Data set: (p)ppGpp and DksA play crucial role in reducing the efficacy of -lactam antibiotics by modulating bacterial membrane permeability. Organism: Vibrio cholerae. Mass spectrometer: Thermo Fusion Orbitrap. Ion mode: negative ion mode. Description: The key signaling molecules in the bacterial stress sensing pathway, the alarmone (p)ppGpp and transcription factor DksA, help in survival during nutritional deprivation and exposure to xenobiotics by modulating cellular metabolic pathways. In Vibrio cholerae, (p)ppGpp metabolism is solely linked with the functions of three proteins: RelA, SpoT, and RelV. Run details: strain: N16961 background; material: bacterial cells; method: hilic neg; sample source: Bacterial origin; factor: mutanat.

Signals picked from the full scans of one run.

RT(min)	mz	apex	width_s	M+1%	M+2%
6.61	524.771	7.1e3	28	-	-
6.61	410.820	6.8e3	19	-	-
6.61	102.957	6.2e3	23	-	-
6.61	376.945	6.2e3	28	-	-
6.61	538.683	5.8e3	12	-	-
6.61	540.680	5.4e3	20	-	-
6.61	151.040	5.3e3	39	-	-
6.61	123.009	5.1e3	44	-	-
6.64	290.861	2.7e4	30	-	-
6.64	364.794	1.3e4	28	-	-
6.64	502.790	1.2e4	30	-	-
6.64	96.960	7.0e3	30	-	-
6.64	191.108	7.0e3	41	-	-
6.64	516.701	6.8e3	27	-	-
6.64	143.991	6.3e3	21	-	-
6.64	478.745	5.9e3	27	-	-
6.64	326.188	4.9e3	30	-	-
6.64	155.046	4.8e3	35	-	-
6.67	539.139	2.6e4	9	-	-
6.67	116.928	2.3e4	34	-	-
6.67	412.883	1.9e4	41	-	-
6.67	390.836	9.9e3	27	-	-
6.67	274.141	9.5e3	7	-	-
6.67	266.817	9.5e3	25	-	-
6.67	372.864	8.0e3	27	-	-
6.67	274.887	7.2e3	27	-	-
6.67	127.076	5.9e3	44	-	-
6.67	466.748	5.3e3	16	-	-
6.67	556.654	4.7e3	12	-	-
6.70	503.162	5.8e4	9	18	-
6.70	143.071	3.2e4	151	-	-
6.70	378.228	3.0e4	28	21	-
6.70	388.838	1.8e4	30	-	-
6.70	416.215	1.3e4	7	-	-
6.70	341.109	1.1e4	9	-	-
6.70	486.816	1.1e4	25	-	-
6.70	549.168	9.6e3	7	-	-
6.70	462.771	9.1e3	23	-	-
6.70	294.179	7.3e3	35	-	-
6.70	661.161	6.8e3	7	-	-
6.70	541.136	6.4e3	7	-	-
6.70	113.061	6.2e3	50	-	-
6.70	177.092	6.1e3	37	-	-
6.70	171.874	5.8e3	32	-	-
6.70	312.172	5.7e3	25	-	-
6.70	526.769	5.6e3	27	-	-
6.70	330.815	5.4e3	25	-	-
6.70	213.150	5.0e3	35	-	-
6.70	348.820	4.9e3	25	-	-
6.73	628.154	5.5e4	7	23	-
6.73	245.114	2.0e4	9	-	-
6.73	366.791	1.2e4	28	-	-
6.73	292.859	1.2e4	30	-	-
6.73	284.788	8.7e3	27	-	-
6.73	143.915	8.4e3	32	-	-
6.73	540.745	7.6e3	30	-	-
6.73	396.909	7.3e3	23	-	-
6.73	158.082	6.2e3	51	-	-
6.73	562.746	5.4e3	21	-	-
6.73	560.748	5.4e3	23	-	-
6.73	236.971	5.3e3	30	-	-
6.73	291.028	5.3e3	19	-	-
6.73	404.747	5.1e3	25	-	-
6.73	434.865	4.9e3	27	-	-
6.73	183.103	4.6e3	23	-	-
6.76	92.928	5.5e4	23	-	-
6.76	94.925	3.6e4	21	-	-
6.76	227.005	2.8e4	28	-	-
6.76	136.892	2.6e4	37	-	-
6.76	345.178	2.4e4	7	-	-
6.76	380.768	2.0e4	25	-	-
6.76	220.971	1.6e4	32	-	-
6.76	135.921	1.3e4	27	-	-
6.76	112.896	1.2e4	14	-	-
6.76	440.724	1.1e4	16	-	-
6.76	178.840	1.0e4	19	-	-
6.76	135.895	9.3e3	50	-	-
6.76	456.698	8.8e3	18	-	-
6.76	244.835	8.1e3	20	-	-
6.76	418.724	8.1e3	25	-	-
6.76	464.768	7.0e3	25	-	-
6.76	222.968	6.9e3	25	-	-
6.76	488.813	6.8e3	23	-	-
6.76	438.727	6.3e3	21	-	-
6.76	268.814	6.3e3	21	-	-
6.76	246.832	5.9e3	12	-	-
6.76	156.001	5.7e3	21	-	-
6.76	119.947	5.6e3	21	-	-
6.76	213.186	5.1e3	30	-	-
6.76	270.003	4.8e3	34	-	-
6.79	217.119	6.0e4	7	-	-
6.79	109.041	1.1e4	55	-	-
6.79	344.791	1.1e4	35	-	-
6.79	106.041	1.0e4	51	-	-
6.79	150.002	1.0e4	66	-	-
6.79	93.009	6.0e3	28	-	-
6.79	160.911	5.5e3	30	-	-
6.79	387.275	5.3e3	39	-	-
6.79	494.886	5.2e3	18	-	-
6.79	211.134	5.1e3	12	-	-
6.82	510.860	9.3e3	28	-	-
6.82	159.102	8.5e3	58	-	-
6.82	504.787	7.5e3	27	-	-
6.82	208.935	5.7e3	16	-	-
6.82	532.842	5.6e3	27	-	-
6.85	118.969	2.5e4	28	-	-
6.85	273.032	1.8e4	7	-	-
6.85	380.225	1.2e4	28	-	-
6.85	346.789	9.0e3	28	-	-
6.85	354.859	7.2e3	27	-	-
6.85	470.842	6.8e3	21	-	-
6.85	124.040	6.8e3	53	-	-
6.85	225.186	6.5e3	53	-	-
6.85	256.882	6.2e3	25	-	-
6.85	135.031	6.1e3	14	-	-
6.85	480.742	5.9e3	27	-	-
6.85	119.025	5.4e3	41	-	-
6.85	158.127	5.2e3	14	-	-
6.85	212.874	4.7e3	21	-	-
6.85	127.015	4.6e3	34	-	-
6.85	246.872	4.6e3	12	-	-
6.88	178.843	1.3e4	35	-	-
6.88	584.793	9.5e3	19	-	-
6.88	230.840	7.7e3	23	-	-
6.88	391.021	6.8e3	43	-	-
6.88	112.999	6.8e3	144	-	-
6.88	136.863	6.3e3	23	-	-
6.88	202.027	5.7e3	34	-	-
6.88	232.837	5.0e3	14	-	-
6.91	725.236	3.5e4	7	-	-
6.91	171.103	3.2e4	301	-	-
6.91	157.087	3.2e4	156	-	-
6.91	254.885	1.7e4	25	-	-
6.91	701.192	1.5e4	7	-	-
6.91	227.044	1.4e4	9	-	-
6.91	176.843	1.4e4	37	-	-
6.91	167.983	7.9e3	34	-	-
6.91	246.814	7.7e3	25	-	-
6.91	140.986	6.3e3	48	-	-
6.91	262.955	6.1e3	14	-	-
6.91	544.774	6.1e3	9	-	-
6.91	568.818	5.9e3	9	-	-
6.91	92.025	5.3e3	39	-	-
6.94	99.006	2.6e4	27	-	-
6.94	169.877	1.4e4	57	-	-
6.94	174.992	1.3e4	34	-	-
6.94	159.965	1.1e4	39	-	-
6.94	368.893	7.0e3	23	-	-
6.94	122.033	6.4e3	57	-	-
6.94	158.912	6.3e3	41	-	-
6.94	270.916	6.0e3	21	-	-
6.97	278.929	2.5e4	18	-	-
6.97	272.856	1.6e4	11	-	-
6.97	326.825	1.4e4	19	-	-
6.97	228.848	9.9e3	19	-	-
6.97	600.767	9.4e3	23	-	-
6.97	542.743	6.5e3	27	-	-
6.97	318.864	6.3e3	21	-	-
6.97	247.049	5.5e3	9	-	-
6.97	136.040	5.1e3	28	-	-
6.97	169.087	4.8e3	27	-	-
7.00	270.859	3.6e4	19	-	-
7.00	160.949	2.5e4	7	-	-
7.00	334.838	2.5e4	9	-	-
7.00	236.861	2.5e4	9	-	-
7.00	432.815	2.4e4	9	-	-
7.00	370.833	2.0e4	12	-	-
7.00	116.959	1.9e4	9	-	-
7.00	167.877	1.6e4	58	-	-
7.00	134.926	1.6e4	12	-	-
7.00	370.815	1.0e4	9	-	-
7.00	424.802	7.8e3	11	-	-
7.00	94.980	7.6e3	23	-	-
7.00	90.936	6.7e3	9	-	-
7.00	110.036	6.1e3	50	-	-
7.00	626.809	5.8e3	11	-	-
7.00	372.812	5.0e3	11	-	-
7.03	114.980	5.4e4	12	-	-
7.03	350.870	4.6e4	9	-	-
7.03	394.859	4.3e4	9	-	-
7.03	296.882	3.8e4	11	-	-
7.03	526.834	1.9e4	14	-	-
7.03	254.891	1.5e4	11	-	-
7.03	282.886	1.4e4	9	-	-
7.03	662.767	1.3e4	11	-	-
7.03	468.810	1.2e4	11	-	-
7.03	530.792	1.0e4	7	-	-
7.03	144.954	9.4e3	7	-	-
7.03	298.881	8.6e3	9	-	-
7.03	316.864	7.7e3	39	-	-
7.03	434.831	7.6e3	7	-	-
7.03	478.821	5.7e3	7	-	-
7.03	414.841	5.5e3	7	-	-
7.03	314.980	5.2e3	14	-	-
7.06	378.865	5.7e4	7	-	-
7.06	280.888	4.7e4	9	-	-
7.06	134.047	4.4e4	9	-	-
7.06	476.842	4.1e4	7	-	-
7.06	156.967	3.7e4	9	-	-
7.06	448.847	3.3e4	9	-	-
7.06	286.890	3.2e4	9	-	-
7.06	157.016	3.2e4	9	-	-
7.06	384.867	2.9e4	9	-	-
7.06	590.814	2.4e4	9	-	-
7.06	688.791	2.3e4	7	-	-
7.06	827.268	2.0e4	9	-	-
7.06	546.824	1.8e4	9	-	-
7.06	352.868	1.7e4	9	-	-
7.06	484.842	1.6e4	7	-	-
7.06	564.790	1.6e4	11	-	-
7.06	380.863	1.3e4	7	-	-
7.06	396.858	1.2e4	9	-	-
7.06	450.845	1.1e4	7	-	-
7.06	566.787	1.1e4	9	-	-
7.06	560.803	1.0e4	7	-	-
7.06	430.855	9.7e3	18	-	-
7.06	664.765	9.5e3	9	-	-
7.06	592.812	9.3e3	7	-	-
7.06	726.746	7.4e3	7	-	-
7.06	272.874	7.3e3	12	-	-
7.06	528.832	6.5e3	9	-	-
7.06	370.851	6.2e3	7	-	-
7.06	364.849	5.3e3	7	-	-
7.08	492.855	5.7e4	7	-	-
7.08	328.901	5.7e4	5	-	-
7.08	688.810	5.2e4	7	-	-
7.08	604.866	4.7e4	5	-	-
7.08	574.819	4.7e4	7	-	-
7.08	646.876	4.5e4	7	-	-
7.08	550.879	4.4e4	5	-	-
7.08	452.902	4.3e4	7	-	-
7.08	648.856	4.1e4	5	-	-
7.08	402.272	3.6e4	9	-	-
7.08	396.894	3.6e4	5	-	-
7.08	139.975	2.9e4	9	-	-
7.08	298.917	2.7e4	5	-	-
7.08	492.837	2.5e4	9	-	-
7.08	426.878	2.4e4	5	-	-
7.08	674.794	2.3e4	7	-	-
7.08	576.817	2.3e4	7	-	-
7.08	242.951	2.2e4	5	-	-
7.08	342.251	2.0e4	11	-	-
7.08	118.931	2.0e4	27	-	-
7.08	354.925	1.8e4	7	-	-
7.08	330.898	1.8e4	7	-	-
7.08	230.924	1.6e4	7	-	-
7.08	143.970	1.6e4	7	-	-
7.08	786.767	1.6e4	7	-	-
7.08	288.888	1.5e4	9	-	-
7.08	644.801	1.4e4	7	-	-
7.08	212.957	1.4e4	7	-	-
7.08	478.839	1.3e4	7	-	-
7.08	624.811	1.1e4	11	-	-
7.08	130.957	1.0e4	12	-	-
7.08	690.789	8.8e3	7	-	-
7.08	396.877	8.2e3	7	-	-
7.08	120.928	8.2e3	11	-	-
7.08	674.775	7.5e3	7	-	-
7.08	136.941	7.3e3	7	-	-
7.08	352.213	7.0e3	11	-	-
7.08	494.854	6.7e3	7	-	-
7.08	580.822	6.6e3	7	-	-
7.11	224.166	1.6e4	25	-	-
7.11	334.896	1.6e4	21	-	-
7.11	362.891	1.4e4	11	-	-
7.14	598.955	5.0e4	12	-	-
7.17	102.957	3.3e4	28	-	-
7.17	232.966	2.8e4	11	-	-
7.17	171.027	1.9e4	26	-	-
7.23	282.958	5.4e4	18	-	-
7.23	348.966	3.0e4	23	-	-
7.26	577.010	5.2e4	25	-	-
7.26	364.961	4.8e4	25	-	-
7.26	764.977	3.3e4	23	-	-
7.26	402.975	3.0e4	26	-	-
7.26	82.003	3.0e4	26	-	-
7.26	266.963	2.5e4	14	-	-
7.26	528.967	2.3e4	25	-	-
7.26	484.978	2.3e4	9	-	-
7.26	104.954	1.3e4	12	-	-
7.29	620.968	5.4e4	11	-	-
7.29	194.989	5.1e4	26	-	-
7.29	912.952	4.2e4	23	-	-
7.29	347.020	4.0e4	25	-	-
7.29	166.994	3.9e4	28	-	-
7.29	884.957	3.9e4	23	-	-
7.29	802.954	3.0e4	16	-	-
7.29	446.964	2.8e4	25	-	-
7.29	84.991	2.7e4	32	-	-
7.29	710.984	2.2e4	18	-	-
7.29	238.968	2.0e4	11	-	-
7.29	200.972	1.9e4	18	-	-
7.29	658.976	1.8e4	14	-	-
7.29	504.972	1.5e4	14	-	-
7.32	661.970	6.1e4	19	-	-
7.32	721.960	4.9e4	19	-	-
7.32	545.973	4.8e4	16	-	-
7.32	729.975	4.4e4	19	-	-
7.32	446.982	4.2e4	23	-	-
7.32	606.971	4.1e4	19	-	-
7.32	260.976	3.5e4	19	-	-
7.32	685.977	2.8e4	16	-	-
7.32	600.971	2.7e4	25	-	-
7.32	639.957	2.7e4	12	-	-
7.32	430.969	2.6e4	25	-	-
7.32	770.977	2.3e4	19	-	-
7.32	306.442	2.0e4	11	-	-
7.32	919.959	1.8e4	14	-	-
7.32	908.481	1.4e4	11	-	-
7.35	567.986	5.5e4	18	-	-
7.35	687.007	5.5e4	23	-	-
7.35	198.976	5.4e4	26	-	-
7.35	803.963	4.6e4	19	-	-
7.35	878.961	3.8e4	19	-	-
7.35	830.949	3.0e4	19	-	-
7.35	595.492	2.5e4	16	-	-
7.35	755.953	2.4e4	14	-	-
7.35	603.973	2.3e4	9	-	-
7.35	822.984	2.1e4	7	-	-
7.35	722.462	1.8e4	14	-	-
7.35	779.960	1.7e4	14	-	-
7.38	743.973	6.0e4	19	50	-
7.38	866.978	5.9e4	16	56	-
7.38	720.012	5.4e4	16	-	-
7.38	647.972	5.0e4	14	-	-
7.38	874.487	4.8e4	14	-	-
7.38	628.478	4.6e4	19	-	-
7.38	528.985	3.9e4	19	-	-
7.38	761.515	3.8e4	11	-	-
7.38	948.981	3.6e4	14	-	-
7.38	265.017	3.5e4	25	-	-
7.38	728.022	3.2e4	9	-	-
7.38	884.520	3.2e4	14	-	-
7.38	960.963	3.0e4	18	-	-
7.38	587.476	2.7e4	19	-	-
7.38	769.010	2.6e4	14	-	-
7.38	682.974	2.5e4	25	-	-
7.38	683.982	2.5e4	12	-	-
7.38	748.946	2.0e4	11	-	-
7.38	897.947	1.6e4	16	-	-
7.41	973.531	5.9e4	12	63	-
7.41	669.479	5.4e4	19	53	-
7.41	895.999	5.3e4	12	60	-
7.41	937.001	5.3e4	16	-	-
7.41	645.016	5.3e4	16	43	-
7.41	967.969	5.2e4	14	-	-
7.41	897.531	5.1e4	19	-	-
7.41	691.492	4.6e4	12	-	-
7.41	956.491	4.2e4	12	-	-
7.41	831.036	4.2e4	18	-	-
7.41	714.955	4.1e4	23	-	-
7.41	609.489	3.9e4	14	60	-
7.41	303.610	3.4e4	21	-	-
7.41	994.955	3.1e4	18	-	-
7.41	182.013	3.1e4	26	-	-
7.41	691.209	2.9e4	18	-	-
7.41	389.061	2.7e4	18	-	-
7.41	222.981	2.6e4	14	-	-
7.41	767.980	2.6e4	12	-	-
7.41	554.491	2.6e4	18	-	-
7.41	826.477	2.4e4	16	-	-
7.41	223.908	1.6e4	18	-	-
7.41	546.962	1.6e4	25	-	-
7.44	833.486	5.9e4	12	-	-
7.44	825.976	5.2e4	18	-	-
7.44	920.549	5.0e4	12	-	-
7.44	679.010	5.0e4	9	-	-
7.44	942.999	4.2e4	18	-	-
7.44	512.987	3.8e4	19	-	-
7.44	872.038	3.7e4	16	-	-
7.44	843.518	3.7e4	11	-	-
7.44	796.958	3.5e4	19	-	-
7.44	995.042	3.4e4	14	-	-
7.44	989.982	3.3e4	14	-	-
7.44	650.491	3.3e4	18	-	-
7.44	904.987	2.8e4	18	-	-
7.44	886.468	2.7e4	18	-	-
7.44	763.463	2.6e4	19	-	-
7.44	837.957	2.2e4	14	-	-
7.44	628.966	2.2e4	19	-	-
7.44	85.593	1.7e4	7	-	-
7.47	756.041	6.1e4	9	-	-
7.47	913.039	6.0e4	12	-	-
7.47	885.966	5.4e4	18	-	-
7.47	140.919	5.4e4	11	-	-
7.47	985.511	5.1e4	12	-	-
7.47	673.028	5.1e4	19	-	-
7.47	925.020	4.7e4	12	67	-
7.47	879.547	4.7e4	16	-	-
7.47	306.446	3.9e4	18	-	-
7.47	966.022	3.9e4	12	-	-
7.47	838.546	3.9e4	14	-	-
7.47	553.012	3.8e4	23	-	-
7.47	814.497	3.7e4	12	-	-
7.47	978.504	3.4e4	9	-	-
7.47	855.499	3.3e4	14	-	-
7.47	225.111	3.3e4	19	-	-
7.47	797.544	3.2e4	14	-	-
7.47	676.994	3.1e4	19	-	-
7.47	968.471	2.9e4	12	-	-
